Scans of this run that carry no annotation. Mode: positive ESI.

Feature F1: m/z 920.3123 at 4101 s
m=149.0451 h=73 / m=184.0736 h=20 / m=207.0328 h=20 / m=221.0849 h=100 / m=222.0849 h=25 / m=225.0434 h=100 / m=226.0432 h=26 / m=239.0953 h=40 / m=281.0516 h=41 / m=299.0622 h=37

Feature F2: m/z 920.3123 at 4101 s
m=147.0658 h=10 / m=149.0451 h=49 / m=207.0326 h=16 / m=221.0847 h=100 / m=225.0433 h=78 / m=239.0953 h=39 / m=281.0513 h=38 / m=295.1034 h=20 / m=299.0619 h=34 / m=355.0705 h=12

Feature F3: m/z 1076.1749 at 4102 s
m=268.2981 h=2 / m=296.3304 h=8 / m=524.5770 h=89 / m=525.5811 h=31 / m=526.5884 h=3 / m=539.6022 h=3 / m=552.6085 h=100 / m=553.6117 h=31 / m=598.5753 h=2

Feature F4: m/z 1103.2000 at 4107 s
m=550.7708 h=28 / m=551.6695 h=29 / m=552.6779 h=100 / m=553.8040 h=36

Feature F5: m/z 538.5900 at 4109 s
m=282.3515 h=26 / m=296.3495 h=26 / m=520.6793 h=100 / m=521.6489 h=19

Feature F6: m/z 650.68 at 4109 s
m=95.0855 h=1 / m=97.1012 h=1 / m=109.1013 h=2 / m=267.2694 h=2 / m=295.3001 h=14 / m=323.3316 h=12 / m=356.3895 h=2 / m=537.5804 h=2 / m=632.6726 h=16 / m=650.6834 h=100

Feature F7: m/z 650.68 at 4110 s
m=295.3357 h=18 / m=323.3479 h=19 / m=562.7347 h=5 / m=594.5760 h=4 / m=604.5929 h=4 / m=614.6633 h=4 / m=615.6883 h=5 / m=632.7225 h=68 / m=633.6731 h=50 / m=650.6838 h=100

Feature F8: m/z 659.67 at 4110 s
m=95.0854 h=30 / m=97.1010 h=21 / m=109.1012 h=38 / m=113.0597 h=25 / m=123.1169 h=39 / m=137.1327 h=29 / m=151.1484 h=28 / m=155.1069 h=23 / m=641.6602 h=27 / m=659.6726 h=100

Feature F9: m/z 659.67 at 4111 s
m=267.2217 h=8 / m=309.2444 h=9 / m=337.2857 h=8 / m=351.3438 h=8 / m=365.3480 h=11 / m=407.3953 h=8 / m=491.4470 h=9 / m=603.6778 h=8 / m=623.6902 h=9 / m=641.6978 h=100

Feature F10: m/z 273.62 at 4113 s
m=185.0406 h=12 / m=190.2033 h=10 / m=198.9725 h=11 / m=214.9534 h=21 / m=216.1410 h=17 / m=217.2481 h=26 / m=239.1188 h=56 / m=255.2656 h=55 / m=256.2999 h=51 / m=257.1671 h=100

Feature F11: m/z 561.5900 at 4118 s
m=165.1534 h=18 / m=337.3542 h=17 / m=379.3571 h=18 / m=393.3934 h=16 / m=421.4597 h=17 / m=435.4530 h=21 / m=463.5122 h=16 / m=477.5377 h=18 / m=505.5966 h=19 / m=543.6154 h=100

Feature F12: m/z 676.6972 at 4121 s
m=321.2768 h=4 / m=620.5519 h=3 / m=630.8635 h=2 / m=640.7791 h=4 / m=641.8110 h=10 / m=644.8337 h=3 / m=648.7948 h=6 / m=649.7477 h=2 / m=658.7455 h=41 / m=659.7100 h=100

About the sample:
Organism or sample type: Homo sapiens
Mass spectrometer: LTQ Orbitrap Velos
Study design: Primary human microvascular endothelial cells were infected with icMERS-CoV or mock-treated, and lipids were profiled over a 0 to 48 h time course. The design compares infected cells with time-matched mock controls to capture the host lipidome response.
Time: 36 h
Method: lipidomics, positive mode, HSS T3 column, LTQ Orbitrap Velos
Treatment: mock infection
Extract: MPLEx chloroform phase (lipids)
Material: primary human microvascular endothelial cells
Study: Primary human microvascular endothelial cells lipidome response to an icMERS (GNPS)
